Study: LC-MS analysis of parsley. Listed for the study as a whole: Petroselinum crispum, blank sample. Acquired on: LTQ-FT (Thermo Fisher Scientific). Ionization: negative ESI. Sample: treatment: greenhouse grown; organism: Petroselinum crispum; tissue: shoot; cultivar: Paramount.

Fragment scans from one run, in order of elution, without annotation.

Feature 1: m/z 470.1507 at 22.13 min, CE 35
dominant, above 20% of base peak: [341.2126]
intermediate, 5-20%: [383.1780	426.1963	451.5457]
minor, below 5%: [230.1360	309.2254	350.0220	380.2860	398.1377	424.1635]

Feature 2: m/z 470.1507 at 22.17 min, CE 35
dominant, above 20% of base peak: [341.2618]

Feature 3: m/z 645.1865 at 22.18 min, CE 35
dominant, above 20% of base peak: [513.1866	567.1363	585.2967]
intermediate, 5-20%: [381.1368	453.3571]
minor, below 5%: [553.5159	603.2374	609.2269]

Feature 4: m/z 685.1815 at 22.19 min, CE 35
dominant, above 20% of base peak: [582.0344	626.2304	667.4564	668.2465]
intermediate, 5-20%: [304.1768	321.1996	322.1958	344.0031	521.2714	522.2849	528.1758	539.9777	581.1926	625.0095]
minor, below 5%: [491.7005]

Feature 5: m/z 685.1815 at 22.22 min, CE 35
dominant, above 20% of base peak: [667.1916]
intermediate, 5-20%: [521.1762	539.1187	581.2511	625.1971]
minor, below 5%: [303.0744	321.1115	344.9752	362.9000]

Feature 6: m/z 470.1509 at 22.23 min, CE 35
dominant, above 20% of base peak: [341.1379]

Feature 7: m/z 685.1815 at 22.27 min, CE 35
dominant, above 20% of base peak: [521.0910	667.0639]
intermediate, 5-20%: [321.1352	538.9912	581.2152	625.0402]
minor, below 5%: [303.0189	345.1250	363.0492]

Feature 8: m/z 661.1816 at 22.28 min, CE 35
dominant, above 20% of base peak: [471.2369	585.2520	629.3112	643.2286]
intermediate, 5-20%: [453.2973	495.1413	513.3481	567.2000	601.1533	619.0817]
minor, below 5%: [411.2552	435.1990	611.3596]

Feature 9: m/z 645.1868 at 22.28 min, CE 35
dominant, above 20% of base peak: [513.1364	567.2814	585.2299]
intermediate, 5-20%: [421.1729	453.3224	603.1232	627.2383]
minor, below 5%: [321.2255	514.0225	555.1569	613.2032]

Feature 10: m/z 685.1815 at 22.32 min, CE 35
dominant, above 20% of base peak: [625.2010	667.1347]
intermediate, 5-20%: [321.0374	345.0533	521.1415	581.2188]
minor, below 5%: [303.1030	363.0397	539.1586]

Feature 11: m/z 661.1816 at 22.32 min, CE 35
dominant, above 20% of base peak: [471.2219	585.2018	629.1772	643.2415]
intermediate, 5-20%: [453.1443	513.1838	567.2648	601.4422	617.5164	619.3339]
minor, below 5%: [317.0807	611.2009]

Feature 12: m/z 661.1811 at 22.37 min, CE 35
dominant, above 20% of base peak: [471.2816	585.2756	629.2784	643.2985]
intermediate, 5-20%: [411.1836	453.3524	513.2883	567.3388	600.9182	611.2500	617.1688	619.2339]
minor, below 5%: [435.3205	495.2358	601.5517]
